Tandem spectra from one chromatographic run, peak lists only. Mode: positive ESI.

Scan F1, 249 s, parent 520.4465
59.063 4
153.054 3
165.092 5
265.181 4
279.192 6
293.212 6
307.225 4
321.244 6
335.260 5
391.322 6
419.350 39
425.343 3
460.380 4
461.363 21
462.396 6
479.372 100
503.302 4
520.454 41

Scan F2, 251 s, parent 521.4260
59.063 20
184.075 3
195.034 3
201.167 4
372.362 3
399.318 3
401.342 5
411.013 4
416.214 7
416.354 3
416.375 20
416.402 3
443.360 11
461.355 13
463.408 7
503.374 3
503.425 4
521.428 100

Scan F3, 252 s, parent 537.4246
59.064 34
195.033 8
239.004 6
347.268 6
375.296 8
416.259 7
416.363 10
443.357 13
461.304 4
463.386 5
503.470 4
519.795 4
521.329 25
521.375 15
521.397 5
521.434 74
521.498 6
537.427 100

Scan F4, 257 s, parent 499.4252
59.063 28
165.090 2
167.070 9
195.036 2
205.123 1
209.081 3
217.119 1
229.129 2
373.974 2
379.277 5
391.987 6
397.296 2
421.310 4
439.227 2
440.977 2
441.288 2
481.328 2
499.425 100

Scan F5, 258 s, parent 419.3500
139.039 4
149.024 11
153.054 4
195.036 2
275.162 3
314.989 2
377.088 2
377.271 12
378.276 100
379.305 2
395.284 2
396.287 21
419.352 95

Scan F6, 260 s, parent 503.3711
377.272 100
378.276 3
395.282 22
401.343 6
409.299 3
415.358 3
417.264 2
435.313 3
437.221 3
437.262 3
437.293 4
437.330 8
443.302 7
443.355 3
459.313 2
462.254 5
503.368 11

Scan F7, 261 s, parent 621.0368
146.873 5
184.072 8
217.017 10
218.021 4
232.982 7
250.994 5
269.005 5
324.908 5
342.917 11
360.927 6
411.047 3
412.048 7
427.012 44
445.022 61
588.441 7
603.028 52
606.449 72
621.040 100

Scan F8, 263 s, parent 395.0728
140.986 2
201.044 26
219.055 19
269.002 2
274.976 5
292.986 4
311.012 2
377.273 100
395.072 23

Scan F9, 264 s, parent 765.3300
219.055 6
250.992 6
269.004 13
342.918 4
377.073 4
377.273 21
395.074 11
395.289 5
427.010 35
435.317 4
445.023 62
571.010 4
571.186 5
571.301 81
571.402 6
571.469 10
624.497 5
765.330 100

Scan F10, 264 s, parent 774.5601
184.073 30
185.074 2
427.016 2
445.019 7
571.299 5
633.507 2
756.552 64
765.331 13
765.536 3
774.559 100

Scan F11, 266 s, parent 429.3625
165.091 4
195.036 11
312.326 100
329.006 4
371.054 20
411.361 2

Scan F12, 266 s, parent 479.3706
59.064 4
165.089 4
195.036 23
235.071 4
310.998 7
312.327 53
329.005 12
353.046 5
353.310 4
371.056 63
378.278 19
396.299 7
419.354 18
429.321 9
429.374 88
438.313 6
461.366 6
479.377 100

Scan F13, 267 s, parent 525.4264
59.063 26
312.323 14
353.310 7
371.054 23
377.285 8
378.275 19
396.286 8
419.348 16
429.084 7
429.373 32
438.319 14
479.255 13
479.308 16
479.374 100
479.454 18
479.481 12
507.363 10
525.426 77

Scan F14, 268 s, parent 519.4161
165.093 2
167.069 2
340.351 2
360.324 100
361.324 14
427.361 3
428.365 5
445.235 3
445.370 18
519.410 3

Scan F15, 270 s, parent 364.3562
295.026 2
321.313 33
327.085 3
337.282 3
338.338 2
344.352 100
364.357 30

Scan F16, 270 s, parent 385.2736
67.056 3
79.056 5
131.087 3
143.085 3
147.116 3
169.101 2
173.136 4
187.149 3
259.240 3
279.092 8
282.281 3
303.306 4
321.317 30
343.271 3
344.351 100
364.357 44
367.339 5
385.273 82

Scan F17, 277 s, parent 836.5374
184.074 6
337.274 100
361.275 7
385.274 68
647.508 2
651.535 5
801.508 15
817.579 92
819.519 29
836.537 92

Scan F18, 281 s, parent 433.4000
149.023 8
155.070 18
165.091 17
167.068 10
195.035 29
197.041 4
205.121 6
217.017 7
231.137 6
237.084 12
239.001 36
239.088 12
341.245 9
391.357 4
423.223 4
423.324 73
423.394 14
433.404 100

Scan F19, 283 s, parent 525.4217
59.063 40
184.072 13
185.072 2
195.033 2
331.218 4
348.962 2
348.969 3
359.048 2
423.005 3
447.363 3
448.374 6
448.404 3
464.965 6
465.336 7
490.384 8
507.358 2
507.430 2
525.426 100

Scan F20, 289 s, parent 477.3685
59.063 28
165.091 4
167.071 9
179.072 5
231.136 4
307.298 4
399.324 5
399.363 7
403.365 5
417.337 8
417.381 4
419.346 4
427.356 87
428.370 10
435.343 7
445.368 100
459.349 7
477.364 41

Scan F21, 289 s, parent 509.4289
59.064 18
272.977 12
315.297 10
417.339 33
427.359 82
431.361 14
435.346 14
435.365 15
445.340 11
445.368 90
448.997 70
459.354 10
477.229 17
477.280 10
477.301 17
477.361 100
477.395 16
477.426 12

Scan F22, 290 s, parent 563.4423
59.063 91
290.981 11
332.998 10
427.358 39
445.369 44
448.994 62
449.349 10
449.368 17
477.357 45
487.389 11
491.290 11
492.297 14
505.390 10
509.244 21
509.297 91
509.373 24
509.444 70
563.444 100

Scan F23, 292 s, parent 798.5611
184.073 23
537.379 2
780.554 65
798.563 100

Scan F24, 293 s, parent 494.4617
59.063 44
165.094 9
171.127 10
177.092 8
179.070 9
197.079 8
337.343 8
403.352 27
428.357 10
445.368 29
445.391 17
446.414 16
463.250 15
463.317 15
463.357 19
463.381 100
463.427 13
494.468 89

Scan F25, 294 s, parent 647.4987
195.037 1
217.017 2
259.061 1
361.277 7
445.374 5
453.097 4
463.325 2
463.358 2
463.380 3
463.429 1
494.322 3
494.363 4
494.384 2
494.422 3
494.441 2
494.467 14
645.456 1
647.505 100

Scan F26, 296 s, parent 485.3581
169.122 5
191.105 2
397.345 3
409.335 4
415.212 2
415.266 2
415.320 2
415.358 33
425.341 2
442.362 6
443.353 4
443.398 2
445.016 3
460.376 6
460.412 16
467.351 2
483.848 2
485.360 100

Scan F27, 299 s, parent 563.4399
59.063 10
195.034 2
285.242 2
413.363 3
418.368 3
428.389 100
445.366 5
446.370 10
446.396 24
487.371 2
503.331 3
505.418 3
523.317 3
541.331 6
541.388 40
541.452 12
545.444 2
563.442 22

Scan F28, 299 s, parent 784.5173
184.073 52
185.077 5
375.254 8
428.386 34
446.396 11
503.331 4
505.380 4
516.270 5
541.314 5
541.389 11
563.360 10
563.443 21
599.502 100
625.515 7
643.511 5
725.500 4
748.520 3
766.538 15

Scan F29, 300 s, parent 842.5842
184.073 19
524.384 1
599.504 4
659.476 1
662.434 1
702.467 2
766.554 1
784.568 13
824.574 8
839.938 1
842.591 100

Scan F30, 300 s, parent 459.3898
59.063 31
149.021 12
195.036 9
195.135 5
217.015 6
238.993 6
247.164 10
275.180 3
289.219 7
307.185 5
400.085 5
401.195 16
401.340 100
433.269 10
433.340 6
433.360 6
433.379 30
459.393 17

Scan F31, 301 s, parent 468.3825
167.072 4
195.036 10
233.150 5
238.996 6
283.176 7
383.332 11
401.193 10
401.339 94
401.380 4
433.029 8
433.331 21
433.358 9
433.379 8
434.015 5
459.305 9
459.345 4
459.395 45
468.381 100

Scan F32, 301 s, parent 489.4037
59.063 36
195.037 6
237.082 8
342.922 7
401.341 57
427.347 9
429.365 26
431.355 13
433.328 9
433.406 14
445.031 7
451.363 9
459.365 19
459.390 18
459.432 6
468.340 16
468.378 89
489.402 100

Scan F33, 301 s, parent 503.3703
137.059 10
163.150 7
195.035 9
237.081 12
289.289 13
307.297 14
401.342 45
429.370 18
431.344 11
431.366 9
443.346 14
468.378 59
485.357 9
489.235 22
489.274 11
489.334 9
489.404 100
503.371 78

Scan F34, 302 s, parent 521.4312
59.063 83
195.035 15
294.281 15
307.300 28
401.338 39
431.351 17
433.322 15
443.352 23
443.377 12
459.375 30
461.343 13
468.380 62
489.401 100
489.433 17
503.333 20
503.368 76
503.425 39
521.426 41

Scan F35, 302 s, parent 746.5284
184.073 22
364.260 17
383.257 15
401.348 11
425.344 5
431.346 8
443.355 13
489.415 16
503.365 12
503.383 9
503.458 8
521.239 6
521.339 8
521.425 44
521.465 34
521.506 6
574.501 6
746.519 100

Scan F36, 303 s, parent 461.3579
153.054 7
164.105 8
177.089 6
195.035 9
204.139 5
253.091 7
289.290 8
307.299 18
399.359 4
417.373 19
419.353 18
419.379 4
427.357 21
428.355 7
429.392 100
445.368 99
447.239 7
447.391 69

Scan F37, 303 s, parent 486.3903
153.053 7
177.089 5
195.038 6
203.108 8
289.285 10
307.300 7
401.375 5
417.373 11
419.354 34
427.363 15
429.388 100
444.383 15
445.369 88
445.406 5
447.378 29
447.403 26
461.367 12
461.403 40

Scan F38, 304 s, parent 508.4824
59.062 14
180.102 5
289.289 4
379.164 5
417.363 4
419.356 14
427.360 13
429.391 42
444.384 22
445.332 3
445.367 43
447.376 15
447.400 21
461.353 6
461.401 29
486.365 100
486.414 18
508.483 27

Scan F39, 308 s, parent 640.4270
165.091 39
195.034 100
259.241 8
293.209 14
313.266 7
367.251 14
401.332 7
407.372 12
425.347 10
425.365 7
425.380 30
429.374 15
443.250 13
443.296 15
443.336 53
443.366 24
443.390 38
605.480 21

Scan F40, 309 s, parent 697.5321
184.073 24
514.460 4
617.182 5
638.453 5
675.541 100
697.524 18

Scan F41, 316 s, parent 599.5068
313.275 10
367.282 2
578.436 79
578.518 4
599.504 100

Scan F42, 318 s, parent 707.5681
184.073 33
185.077 9
186.076 4
524.501 2
648.491 3
702.565 2
703.564 100
707.565 13

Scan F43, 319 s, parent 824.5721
184.073 20
599.504 9
617.184 8
618.011 3
618.181 27
623.499 7
625.514 3
626.519 3
627.527 13
754.542 22
778.541 6
784.515 6
784.562 8
806.565 5
812.210 24
812.540 18
812.603 9
824.579 100

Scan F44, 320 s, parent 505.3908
59.064 8
151.075 5
165.091 7
167.070 37
177.091 3
179.068 4
191.107 3
203.107 4
205.121 3
209.080 20
217.124 2
231.145 2
427.356 18
433.372 2
445.369 26
457.366 6
487.379 16
505.388 100

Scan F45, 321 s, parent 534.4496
106.087 7
165.090 15
167.070 19
179.069 3
195.037 9
209.081 8
231.136 4
415.354 6
427.359 18
428.371 3
429.368 5
445.367 24
457.370 8
487.378 12
487.436 4
505.261 3
505.390 100
534.452 56

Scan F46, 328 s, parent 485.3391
59.062 2
163.148 2
165.092 4
193.086 3
203.106 2
217.019 8
219.140 3
289.288 9
305.255 2
307.303 13
399.364 4
409.352 2
417.366 3
417.384 5
427.359 11
428.366 16
445.317 3
445.366 100

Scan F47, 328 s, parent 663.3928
217.018 51
289.289 9
305.213 4
307.302 9
385.354 3
417.380 6
427.357 8
428.341 3
428.371 8
445.028 14
445.369 86
469.358 16
485.342 19
499.307 5
509.332 3
527.340 18
545.353 100
663.395 27

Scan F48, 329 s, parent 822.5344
184.074 13
637.519 90
758.559 3
805.552 4
806.557 99
816.553 51
816.615 3
822.533 100

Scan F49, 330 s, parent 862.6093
184.074 16
621.482 2
632.178 2
637.517 17
643.467 21
767.459 16
804.554 96
806.564 9
808.589 5
816.557 3
822.537 15
826.537 100
862.602 29

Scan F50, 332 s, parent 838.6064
184.074 15
653.541 3
780.552 100
838.599 20

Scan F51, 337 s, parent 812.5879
184.073 55
617.176 2
618.181 8
627.531 21
671.502 5
754.537 75
804.552 100

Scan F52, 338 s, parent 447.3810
57.073 3
71.088 4
135.083 2
149.023 100
149.094 2
165.091 8
167.034 15
195.037 6
253.088 6
289.175 2
307.189 6
387.361 2
405.370 11
429.372 6
429.398 3
447.381 39

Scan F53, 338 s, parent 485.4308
59.062 7
149.023 100
165.091 13
167.032 11
195.036 12
205.122 5
253.084 3
289.180 8
289.217 5
368.195 2
405.346 4
405.373 23
429.378 17
445.013 3
447.345 19
447.383 66
447.439 4
485.438 6

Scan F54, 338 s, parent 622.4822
149.024 38
165.093 9
167.033 11
184.073 10
195.038 27
405.374 49
411.360 11
429.360 11
429.377 44
429.399 11
447.345 22
447.367 26
447.384 100
447.462 11
485.382 12
485.422 7
604.014 21
604.528 10

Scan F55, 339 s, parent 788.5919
184.073 24
589.520 11
647.502 15
730.538 100
742.536 4
752.518 11
768.554 43
774.546 19
788.588 29

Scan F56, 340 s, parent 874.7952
184.073 3
575.504 17
577.518 13
601.520 17
621.491 2
641.539 3
643.469 15
730.537 3
767.463 15
768.553 6
808.582 6
816.557 3
826.537 100
857.751 3
874.787 59

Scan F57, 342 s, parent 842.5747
184.074 80
780.554 100
784.579 3
842.567 27

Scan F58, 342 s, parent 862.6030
184.073 17
677.547 5
780.554 28
784.573 4
804.553 100
842.568 29
862.591 41

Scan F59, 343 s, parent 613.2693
71.088 3
155.069 12
165.088 4
173.079 8
177.125 5
195.035 11
239.241 6
363.328 15
391.347 4
391.366 6
419.360 15
433.377 25
437.367 9
461.360 16
479.202 4
479.376 73
479.477 17
613.272 100

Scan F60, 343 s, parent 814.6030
184.073 15
619.470 6
743.459 5
756.553 100
802.539 26
814.603 20

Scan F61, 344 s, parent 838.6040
184.073 12
652.536 4
653.542 18
756.551 9
780.554 100
818.567 11

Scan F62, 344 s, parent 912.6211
184.073 7
341.305 3
342.310 2
577.518 4
603.534 4
651.533 19
652.539 100
653.544 5
693.484 4
718.539 4
780.553 22
817.480 3
818.573 2
838.558 4
838.606 3
854.570 48
876.549 24
876.801 11

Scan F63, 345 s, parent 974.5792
184.073 13
651.536 12
652.537 61
718.532 4
780.554 100
854.568 27
876.553 3
912.571 32
974.582 29

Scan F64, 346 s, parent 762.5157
184.074 31
185.077 6
186.079 2
577.519 42
621.487 37
704.576 8
757.561 3
758.562 100
762.524 78

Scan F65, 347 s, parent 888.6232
184.074 10
341.306 3
628.538 9
651.535 56
830.569 100
888.623 18

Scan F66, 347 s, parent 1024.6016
184.073 9
651.534 22
830.569 100
911.565 4
928.545 7
1024.599 21

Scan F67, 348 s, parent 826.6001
184.073 12
341.306 3
383.269 2
385.274 12
386.245 7
627.534 23
629.508 3
651.534 100
768.549 7
769.568 3
770.519 31
770.564 18
808.575 6
826.595 30

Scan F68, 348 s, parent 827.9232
184.073 39
185.079 4
385.274 12
386.247 5
627.537 22
629.485 2
651.534 100
768.549 9
768.579 3
769.557 15
770.515 28
770.559 23
770.610 2
780.551 4
787.458 5
808.585 15
809.584 11
809.613 3

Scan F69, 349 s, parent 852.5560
184.073 12
627.534 7
651.535 25
653.541 3
669.488 15
768.546 4
769.556 7
770.514 10
770.555 6
780.559 4
787.453 3
793.470 14
794.559 10
808.591 5
809.589 10
826.595 13
827.598 37
852.549 100

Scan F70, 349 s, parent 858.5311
184.073 11
207.998 8
627.531 4
651.534 17
669.485 21
673.515 7
769.550 3
770.513 3
770.556 3
771.491 4
793.478 17
794.560 11
809.583 5
826.600 9
827.603 19
852.260 3
852.549 100
858.525 98

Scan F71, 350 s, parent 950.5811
184.073 22
603.534 43
756.553 78
852.553 3
858.524 8
858.590 3
863.563 4
880.584 100
950.584 15

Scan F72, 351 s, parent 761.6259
184.074 41
597.488 8
703.575 36
725.555 6
738.512 8
744.552 100

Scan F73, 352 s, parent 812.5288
184.074 18
341.306 10
627.535 100
671.503 3
806.569 15

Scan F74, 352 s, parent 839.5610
184.073 6
341.305 15
627.534 100
652.539 4
653.543 4
654.547 16
671.504 3
698.521 4
780.549 3
781.556 33
806.574 2
812.542 36
839.555 26

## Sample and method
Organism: Rattus norvegicus
Preparation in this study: Lipid extraction from supraspinatus muscle.
Time: 60 days after surgery
Health: rotator cuff tear
Setting: right shoulder
Material: supraspinatus muscle
Data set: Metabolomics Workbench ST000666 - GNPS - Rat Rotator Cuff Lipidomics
